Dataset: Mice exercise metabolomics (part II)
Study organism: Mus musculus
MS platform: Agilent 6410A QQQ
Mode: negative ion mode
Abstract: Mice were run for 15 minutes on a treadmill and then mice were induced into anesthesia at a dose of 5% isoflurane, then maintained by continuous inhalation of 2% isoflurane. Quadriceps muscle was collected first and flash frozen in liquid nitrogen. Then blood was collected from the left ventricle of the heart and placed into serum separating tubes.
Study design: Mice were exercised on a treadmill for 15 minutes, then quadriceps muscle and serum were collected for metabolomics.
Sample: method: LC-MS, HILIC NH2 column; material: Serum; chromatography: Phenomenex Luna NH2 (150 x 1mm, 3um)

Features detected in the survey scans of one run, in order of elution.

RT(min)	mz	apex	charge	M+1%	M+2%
26.42	337.905	1.6e3	-	-	-
26.42	162.849	1.1e3	-	-	-
26.42	152.944	8.7e2	-	-	-
26.42	997.020	8.5e2	-	-	-
26.42	230.923	7.9e2	-	-	-
26.43	311.917	1.6e3	-	-	-
26.43	474.846	1.5e3	-	-	-
26.43	442.875	9.2e2	-	-	-
26.43	380.914	9.1e2	-	-	-
26.43	439.880	8.8e2	-	-	-
26.43	365.897	7.9e2	-	-	-
26.45	314.910	2.1e3	-	-	-
26.45	209.941	1.7e3	-	-	-
26.45	272.890	1.1e3	-	-	-
26.47	306.082	1.0e3	-	-	-
26.47	211.936	8.5e2	-	-	-
26.47	518.853	8.0e2	-	-	-
26.48	396.871	3.2e3	1	36	-
26.48	257.930	2.2e3	-	-	-
26.48	331.924	1.2e3	-	-	-
26.50	261.061	1.3e3	-	-	-
26.50	199.809	1.0e3	-	-	-
26.52	314.915	2.0e3	-	-	-
26.53	214.921	1.7e3	-	-	-
26.53	440.877	1.3e3	-	-	-
26.53	338.900	1.3e3	1	27	-
26.53	208.078	9.1e2	-	-	-
26.53	274.889	8.1e2	-	-	-
26.55	136.943	3.6e3	-	-	-
26.55	233.930	2.9e3	-	-	-
26.55	174.962	2.3e3	-	-	-
26.55	259.927	1.6e3	-	-	-
26.55	313.913	1.5e3	-	-	-
26.55	398.870	7.8e2	-	-	-
26.57	274.884	8.5e2	-	-	-
26.58	173.965	2.6e3	-	-	-
26.58	261.065	1.5e3	-	-	-
26.60	292.898	2.5e3	-	-	-
26.60	364.894	2.4e3	-	-	-
26.60	332.919	1.5e3	-	-	-
26.60	283.272	1.5e3	-	-	-
26.60	198.960	1.2e3	-	-	-
26.62	310.908	2.2e3	-	-	-
26.62	195.817	1.7e3	-	-	-
26.62	160.849	1.4e3	-	-	-
26.62	162.846	1.4e3	-	-	-
26.62	196.911	1.3e3	-	-	-
26.62	199.812	1.1e3	-	-	-
26.62	208.075	1.1e3	-	-	-
26.62	329.930	8.3e2	-	-	-
26.63	219.854	1.3e3	-	-	-
26.63	193.060	8.4e2	-	-	-
26.65	338.906	1.1e3	-	-	-
26.65	260.927	1.0e3	-	-	-
26.67	285.104	1.5e3	-	-	-
26.67	337.902	1.4e3	-	-	-
26.67	276.936	1.4e3	-	-	-
26.68	249.047	1.8e3	-	-	-
26.70	330.923	3.4e3	-	-	-
26.70	234.928	2.9e3	1	13	-
26.70	297.827	1.9e3	-	-	-
26.72	299.824	1.5e3	-	-	-
26.75	209.938	2.0e3	-	-	-
26.75	366.894	1.4e3	-	-	-
26.75	162.845	1.4e3	-	-	-
26.75	143.113	1.1e3	-	-	-
26.75	352.862	8.8e2	-	-	-
26.77	261.064	1.4e3	-	-	-
26.77	219.851	1.4e3	-	-	-
26.77	325.024	1.2e3	-	-	-
26.77	274.886	9.8e2	-	-	-
26.77	470.262	9.4e2	-	-	-
26.77	259.821	8.4e2	-	-	-
26.78	292.901	2.5e3	-	-	-
26.78	255.827	2.2e3	-	-	-
26.78	257.826	2.1e3	-	-	-
26.78	257.935	1.8e3	-	-	-
26.78	335.909	1.5e3	-	-	-
26.78	517.279	8.5e2	-	-	-
26.80	174.961	2.9e3	-	-	-
26.80	173.964	2.7e3	-	-	-
26.80	119.036	2.2e3	-	-	-
26.80	197.814	1.9e3	-	-	-
26.80	221.852	1.1e3	-	-	-
26.80	505.278	9.1e2	-	-	-
26.80	199.812	8.9e2	-	-	-
26.80	211.936	8.9e2	-	-	-
26.82	292.895	2.7e3	-	-	-
26.82	297.830	1.9e3	-	-	-
26.82	157.131	1.6e3	-	-	-
26.82	477.272	1.2e3	-	-	-
26.82	208.079	1.2e3	-	-	-
26.82	174.066	1.0e3	-	-	-
26.82	290.915	8.8e2	-	-	-
26.83	255.237	3.5e3	-	-	-
26.83	177.046	9.0e2	-	-	-
26.83	515.283	8.7e2	-	-	-
26.87	287.918	2.1e3	-	-	-
26.88	233.930	3.3e3	-	-	-
26.88	488.287	1.3e3	-	-	-
26.88	449.300	1.2e3	-	-	-
26.88	289.916	1.1e3	-	-	-
26.88	313.919	1.1e3	-	-	-
26.88	335.913	1.1e3	-	-	-
26.88	463.275	8.9e2	-	-	-
26.88	529.296	8.5e2	-	-	-
26.90	489.282	1.9e3	-	-	-
26.90	176.053	1.8e3	-	-	-
26.90	635.364	1.3e3	-	-	-
26.90	416.275	9.5e2	-	-	-
26.90	447.277	8.5e2	-	-	-
26.92	173.968	2.9e3	-	-	-
26.92	297.833	2.0e3	-	-	-
26.92	197.817	2.0e3	-	-	-
26.92	157.134	1.8e3	-	-	-
26.92	219.856	1.6e3	-	-	-
26.92	285.112	1.5e3	-	-	-
26.92	299.829	1.3e3	-	-	-
26.92	160.854	1.1e3	-	-	-
26.92	274.065	1.1e3	-	-	-
26.92	345.098	9.6e2	-	-	-
26.92	637.356	8.0e2	-	-	-
26.92	394.985	8.0e2	-	-	-
26.93	503.282	2.1e3	1	36	42
26.93	444.986	1.1e3	-	-	-
26.93	1183.102	8.6e2	-	-	-
26.93	259.831	8.4e2	-	-	-
26.93	234.013	8.0e2	-	-	-
26.95	234.932	2.8e3	-	-	-
26.95	194.917	1.6e3	-	-	-
26.95	171.146	1.6e3	-	-	-
26.95	253.031	9.0e2	-	-	-
26.97	174.967	2.9e3	-	-	-
26.97	433.306	2.5e3	-	-	-
26.97	489.285	1.8e3	-	-	-
26.98	444.978	1.2e3	-	-	-
26.98	193.067	1.1e3	-	-	-
26.98	544.970	1.1e3	-	-	-
26.98	380.987	1.0e3	-	-	-
26.98	661.374	1.0e3	-	-	-
26.98	263.064	8.8e2	-	-	-
27.00	235.192	2.9e3	-	-	-
27.00	501.270	1.2e3	-	-	-
27.00	488.293	1.1e3	-	-	-
27.00	594.969	1.1e3	-	-	-
27.00	192.077	9.9e2	-	-	-
27.00	327.022	9.2e2	-	-	-
27.00	444.252	8.7e2	-	-	-
27.02	644.964	1.2e3	-	-	-
27.02	694.959	8.4e2	-	-	-
27.03	261.064	1.9e3	-	-	-
27.03	219.851	1.5e3	-	-	-
27.03	257.931	1.2e3	-	-	-
27.03	663.351	9.0e2	-	-	-
27.03	434.301	7.9e2	-	-	-
27.05	487.287	3.3e3	-	-	-
27.05	227.208	2.6e3	-	-	-
27.05	255.828	2.4e3	-	-	-
27.05	281.255	2.1e3	-	-	-
27.05	297.827	1.7e3	-	-	-
27.05	199.176	1.3e3	-	-	-
27.05	477.270	1.2e3	-	-	-
27.05	449.296	1.1e3	-	-	-
27.05	311.914	1.1e3	-	-	-
27.05	480.977	9.6e2	-	-	-
27.07	197.812	1.8e3	-	-	-
27.07	173.963	1.8e3	-	-	-
27.07	174.064	1.0e3	-	-	-
27.07	241.222	9.7e2	-	-	-
27.07	192.073	8.3e2	-	-	-
27.07	337.903	8.2e2	-	-	-
27.08	433.301	2.4e3	-	-	-
27.08	195.815	1.5e3	-	-	-
27.08	339.040	1.3e3	-	-	-
27.08	501.278	1.3e3	-	-	-
27.08	143.113	1.0e3	-	-	-
27.10	965.516	1.1e3	-	-	-
27.10	505.278	8.9e2	-	-	-
27.12	193.061	1.2e3	-	-	-
27.12	513.298	1.2e3	-	-	-
27.12	280.989	1.1e3	-	-	-
27.12	314.915	9.6e2	-	-	-
27.12	463.289	9.3e2	-	-	-
27.13	283.269	2.8e3	-	-	-
27.13	160.846	1.3e3	-	-	-
27.13	299.825	1.2e3	-	-	-
27.13	377.091	9.7e2	-	-	-
27.13	199.811	9.3e2	-	-	-
27.13	162.844	8.1e2	-	-	-
27.15	234.928	3.3e3	-	-	-
27.15	292.897	2.2e3	-	-	-
27.15	194.913	1.7e3	-	-	-
27.15	444.247	9.8e2	-	-	-
27.15	663.359	9.7e2	-	-	-
27.15	274.885	9.3e2	-	-	-
27.15	250.987	8.8e2	-	-	-
27.15	581.373	8.5e2	-	-	-
27.17	364.894	2.4e3	-	-	-
27.17	297.831	1.9e3	-	-	-
27.17	221.847	1.0e3	-	-	-
